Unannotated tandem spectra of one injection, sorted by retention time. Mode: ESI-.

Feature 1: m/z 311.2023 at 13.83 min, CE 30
strong (>30%): 149.0972 311.1981
weak (<5%): 150.1006 183.0120

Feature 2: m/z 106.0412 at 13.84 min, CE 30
strong (>30%): 68.4909 97.4397
medium (5-30%): 70.7452 95.0237

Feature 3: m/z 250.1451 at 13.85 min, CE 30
strong (>30%): 250.1451
weak (<5%): 250.0912 250.1021 250.1996

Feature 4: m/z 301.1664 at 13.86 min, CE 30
strong (>30%): 217.0724 301.1664
medium (5-30%): 285.1350
weak (<5%): 161.0635 218.0732 286.1373

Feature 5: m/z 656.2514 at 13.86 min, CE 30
strong (>30%): 656.2513
medium (5-30%): 72.9202
weak (<5%): 52.0221 66.0571 73.0312 76.9735 237.7742 509.9936 573.1678

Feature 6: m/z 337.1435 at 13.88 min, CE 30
strong (>30%): 54.2127 58.1551 157.6958 192.9539 295.8622

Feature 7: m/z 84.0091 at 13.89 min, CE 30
strong (>30%): 84.0089

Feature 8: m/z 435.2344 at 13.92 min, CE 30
strong (>30%): 112.9857 299.2591 367.2464
medium (5-30%): 300.2636 368.2515
weak (<5%): 193.0586 235.1619 311.9023

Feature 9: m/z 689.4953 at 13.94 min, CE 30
strong (>30%): 299.2594 367.2469
medium (5-30%): 68.0369 300.2626 621.5092
weak (<5%): 319.2260 321.2420 367.2935 368.2501 622.5082 689.4987

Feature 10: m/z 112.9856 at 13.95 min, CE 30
strong (>30%): 68.5877 79.2146 97.4402
medium (5-30%): 56.1123 65.1508 80.4622 102.6451

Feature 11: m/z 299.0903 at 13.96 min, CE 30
strong (>30%): 141.1286 253.2538 281.2487 297.2439

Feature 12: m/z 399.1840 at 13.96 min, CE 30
strong (>30%): 99.9258 115.9208 116.9285 399.1850
medium (5-30%): 100.9337 355.1945 381.1742 395.1545
weak (<5%): 100.9269 282.0572 353.1790

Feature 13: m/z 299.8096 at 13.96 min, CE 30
strong (>30%): 141.1286 253.2538 281.2490 297.2443
medium (5-30%): 282.2524

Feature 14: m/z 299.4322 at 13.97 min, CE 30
strong (>30%): 141.1286 253.2536 281.2489 297.2440

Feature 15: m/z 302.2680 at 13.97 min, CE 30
strong (>30%): 302.2685
weak (<5%): 113.9439 183.9676 222.7847 243.0194 284.2587

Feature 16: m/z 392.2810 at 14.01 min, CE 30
strong (>30%): 124.0074
medium (5-30%): 166.0179
weak (<5%): 79.9572

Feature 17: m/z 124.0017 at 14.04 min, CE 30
strong (>30%): 57.9488

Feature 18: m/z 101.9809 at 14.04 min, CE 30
strong (>30%): 55.3619 57.4532 73.1699 76.6708 89.0889

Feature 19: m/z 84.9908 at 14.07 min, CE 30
strong (>30%): 69.9006 78.5136

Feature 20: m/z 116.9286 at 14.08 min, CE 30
strong (>30%): 58.9236 70.4580 78.2740 88.1964 93.8071 107.8055

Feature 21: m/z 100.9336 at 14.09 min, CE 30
strong (>30%): 50.4384 63.9421

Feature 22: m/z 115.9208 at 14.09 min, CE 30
strong (>30%): 68.1965 97.4396
medium (5-30%): 61.4874 87.6375 94.9212

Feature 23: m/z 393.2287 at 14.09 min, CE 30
strong (>30%): 124.0072 393.2324
medium (5-30%): 121.0296 125.0110 166.0181
weak (<5%): 112.1491 126.0035 261.1871 325.1850 368.1582 386.2025

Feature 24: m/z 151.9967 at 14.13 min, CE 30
strong (>30%): 50.0016 53.4337 53.4518 56.4874 59.6557 68.3095 69.1852 70.2832 84.9906 112.3657 143.1043

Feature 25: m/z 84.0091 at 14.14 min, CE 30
strong (>30%): 68.3502 68.3542 68.8234 84.0092
medium (5-30%): 80.8179

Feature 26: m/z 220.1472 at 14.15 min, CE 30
strong (>30%): 220.1470
medium (5-30%): 205.1233
weak (<5%): 84.9906 206.1276

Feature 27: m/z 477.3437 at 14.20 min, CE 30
strong (>30%): 58.9001 155.0585 258.3004 399.6711 477.3507

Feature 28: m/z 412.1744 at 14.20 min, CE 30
strong (>30%): 121.0293 305.1764 345.1688 389.1582
medium (5-30%): 67.9263 67.9302 346.1729 390.1625

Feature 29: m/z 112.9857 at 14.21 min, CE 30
strong (>30%): 62.5260 62.8535 68.2763 84.1774 87.4039 90.8242

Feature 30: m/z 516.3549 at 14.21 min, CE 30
strong (>30%): 84.0092
medium (5-30%): 136.5269
weak (<5%): 63.1503 67.7915 224.7083

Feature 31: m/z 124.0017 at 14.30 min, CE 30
strong (>30%): 54.8907 80.0047 90.8723 117.0571

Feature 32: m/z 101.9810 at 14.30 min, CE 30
strong (>30%): 68.4499 80.8153

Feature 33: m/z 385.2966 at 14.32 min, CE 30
strong (>30%): 79.9573 112.9858
medium (5-30%): 67.0131 149.9877 157.9893 178.0188 181.7940 366.7813

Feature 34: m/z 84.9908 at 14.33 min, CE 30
strong (>30%): 54.9548 66.9774 70.4688 75.8993

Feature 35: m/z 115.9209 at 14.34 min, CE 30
strong (>30%): 60.5657 73.9312 97.4394 111.2797

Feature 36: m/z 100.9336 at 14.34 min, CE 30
strong (>30%): 67.0116 90.9187 97.4304

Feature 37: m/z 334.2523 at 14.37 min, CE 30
strong (>30%): 68.5954 97.4387 126.3703
medium (5-30%): 67.6861 69.1954 90.9312 145.1315 198.6615 280.8921 289.3814

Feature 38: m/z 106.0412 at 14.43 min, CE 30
strong (>30%): 58.0061 76.9368 90.4885 97.4239 101.9220

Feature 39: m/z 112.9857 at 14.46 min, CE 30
strong (>30%): 54.3072 56.0729 60.1246 74.1311 76.0412 104.1079

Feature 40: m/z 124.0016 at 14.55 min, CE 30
strong (>30%): 68.2156 97.4389
medium (5-30%): 50.9570 51.6171 53.3463 58.1881 85.7541 91.0845 121.0532

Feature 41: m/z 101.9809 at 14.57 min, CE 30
strong (>30%): 52.4761 61.1483 75.4552 95.0300

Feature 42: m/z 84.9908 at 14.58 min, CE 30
strong (>30%): 50.4860 54.8161 58.4619 61.2819 68.6688

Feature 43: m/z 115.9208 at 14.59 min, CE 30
strong (>30%): 67.8657 97.4368
medium (5-30%): 51.0237 51.4074 97.4433

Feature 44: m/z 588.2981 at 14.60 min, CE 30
strong (>30%): 96.9601 479.2839 481.2984 503.2821 547.2712
medium (5-30%): 118.9419 120.0818 255.1516 287.1417 438.2300 479.0724 480.2909 504.2821 588.2904

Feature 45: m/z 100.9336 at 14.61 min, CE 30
strong (>30%): 69.9018 80.2601 97.4380

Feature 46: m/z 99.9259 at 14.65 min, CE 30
strong (>30%): 99.9258
weak (<5%): 54.8447 70.0146

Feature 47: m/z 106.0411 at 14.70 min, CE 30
strong (>30%): 74.1410 90.2275 97.4407 101.1503

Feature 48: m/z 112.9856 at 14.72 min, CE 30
strong (>30%): 51.0986 107.5394

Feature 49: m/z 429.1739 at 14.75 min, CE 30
strong (>30%): 99.9258 115.9207 116.9284 429.1730
medium (5-30%): 91.0222 100.9336
weak (<5%): 100.9256 242.9442

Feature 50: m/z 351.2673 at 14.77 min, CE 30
strong (>30%): 68.3422 97.4390
medium (5-30%): 52.4166 68.7044 70.2025

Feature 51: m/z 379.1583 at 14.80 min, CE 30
strong (>30%): 99.9258 115.9207 116.9285 379.1582
medium (5-30%): 117.9287
weak (<5%): 100.9259 100.9335 375.1263

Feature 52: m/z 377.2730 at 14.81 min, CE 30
strong (>30%): 68.3034 97.4387 97.9313 114.9339
medium (5-30%): 61.7078 65.6651 77.1140 150.5573 156.5318 250.5132

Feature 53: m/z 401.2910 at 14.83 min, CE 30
strong (>30%): 57.8004 61.3736 70.6387 109.0174 211.4804 227.9091

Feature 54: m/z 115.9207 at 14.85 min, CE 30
strong (>30%): 74.7470 104.7225

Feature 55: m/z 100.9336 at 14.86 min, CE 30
strong (>30%): 57.3571 58.4690 59.6070 67.0306 74.6356 97.4388

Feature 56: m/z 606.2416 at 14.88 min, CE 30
strong (>30%): 84.0090 503.2140
medium (5-30%): 504.2176
weak (<5%): 361.1320

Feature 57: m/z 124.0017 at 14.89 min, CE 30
strong (>30%): 62.2509 70.6365 70.6402 93.6634 98.3491

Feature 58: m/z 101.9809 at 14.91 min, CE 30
strong (>30%): 50.4453 69.6406 70.7620 84.3119 97.4395 99.9192

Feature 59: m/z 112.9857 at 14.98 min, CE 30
strong (>30%): 72.0929 105.4814

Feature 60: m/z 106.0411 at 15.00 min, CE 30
strong (>30%): 68.5525 97.4405
medium (5-30%): 63.9716 79.3465 104.1583

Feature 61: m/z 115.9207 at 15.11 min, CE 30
strong (>30%): 57.0169 61.9893 107.0144

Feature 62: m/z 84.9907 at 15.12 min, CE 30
strong (>30%): 58.4822 73.8541 83.0268 83.0895

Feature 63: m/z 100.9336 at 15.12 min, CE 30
strong (>30%): 62.8542 97.4395

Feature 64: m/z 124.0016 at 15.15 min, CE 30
strong (>30%): 59.7005 65.0234

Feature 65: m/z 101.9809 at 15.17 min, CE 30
strong (>30%): 51.7189 56.3007 68.5632 83.3832 84.7762 98.1513

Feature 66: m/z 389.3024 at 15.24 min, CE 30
strong (>30%): 61.9883 68.9714 79.9573 106.9808 389.3078

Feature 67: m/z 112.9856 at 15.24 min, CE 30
strong (>30%): 68.2117 68.2158 97.4391
medium (5-30%): 51.1895 54.7869 64.2319 67.6412 71.4141

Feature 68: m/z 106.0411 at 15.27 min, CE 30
strong (>30%): 53.3185 57.2650 69.9388 94.2660 95.5810

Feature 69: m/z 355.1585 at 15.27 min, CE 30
strong (>30%): 99.9258 116.9285 355.1585
medium (5-30%): 115.9207
weak (<5%): 100.9336 126.8305 286.6904 343.1581

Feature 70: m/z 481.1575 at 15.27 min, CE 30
strong (>30%): 96.9599
medium (5-30%): 58.0498 59.0321 80.8967 89.9287 140.0616 275.0471 435.1529 457.3061

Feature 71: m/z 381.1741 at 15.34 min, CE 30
strong (>30%): 99.9258 116.9285 381.1741
medium (5-30%): 68.0193 68.0234 115.9207
weak (<5%): 96.9594 100.9339 178.9699 199.8063 290.1581 302.3460 317.7755

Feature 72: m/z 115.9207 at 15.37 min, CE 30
strong (>30%): 54.6451 56.8254 58.1059 83.1507 92.4834

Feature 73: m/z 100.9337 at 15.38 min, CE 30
strong (>30%): 59.7982

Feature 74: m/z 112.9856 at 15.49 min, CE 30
strong (>30%): 75.3872 85.3902 93.1285 101.6037 103.6192 111.0018

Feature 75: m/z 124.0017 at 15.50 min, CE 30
strong (>30%): 56.2046 58.7251 79.8179

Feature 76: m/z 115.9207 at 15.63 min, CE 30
strong (>30%): 52.4707 53.9851 62.3940 77.4258 89.7415 97.4373 103.2044 105.0040

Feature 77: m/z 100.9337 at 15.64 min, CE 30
strong (>30%): 50.6549 57.9401 63.5822 64.4906 73.7775 86.5070 90.4686

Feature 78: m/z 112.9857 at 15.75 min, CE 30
strong (>30%): 69.4618 83.0154 89.8366 95.1349

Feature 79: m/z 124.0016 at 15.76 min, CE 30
strong (>30%): 50.7422 69.5674 72.8057 111.8544

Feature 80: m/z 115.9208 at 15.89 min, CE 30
strong (>30%): 85.6331 111.3309

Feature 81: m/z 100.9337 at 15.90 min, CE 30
strong (>30%): 53.6724 55.7642 60.2547 67.4385 73.9771 87.9268 88.8783 95.2688 96.1807

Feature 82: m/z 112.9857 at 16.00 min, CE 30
strong (>30%): 56.5063 97.4413

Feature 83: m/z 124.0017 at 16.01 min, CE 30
strong (>30%): 50.3908 79.4813 82.0712 102.6137 106.3061 110.0754 117.2274 119.6892

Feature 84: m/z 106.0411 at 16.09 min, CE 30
strong (>30%): 52.9719 60.8546 91.4161

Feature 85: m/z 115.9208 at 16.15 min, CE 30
strong (>30%): 68.0111 72.2264 78.9479 86.9194 95.6383

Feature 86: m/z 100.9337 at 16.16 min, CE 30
strong (>30%): 76.6003 97.7575

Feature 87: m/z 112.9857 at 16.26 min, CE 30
strong (>30%): 68.0516 80.3951 85.5767 92.2749

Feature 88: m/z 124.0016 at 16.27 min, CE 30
strong (>30%): 60.9142 74.1330 97.5637

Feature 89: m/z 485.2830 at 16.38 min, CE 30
strong (>30%): 485.2827
medium (5-30%): 53.9225 67.9668
weak (<5%): 67.9610 157.9095 181.1902 290.3016 416.2931

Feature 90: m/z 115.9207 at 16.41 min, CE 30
strong (>30%): 57.7235 73.3664 80.8258 81.3103 97.4411

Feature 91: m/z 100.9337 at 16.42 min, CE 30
strong (>30%): 80.3286

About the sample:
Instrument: Thermo Scientific Q Exactive Plus
Repository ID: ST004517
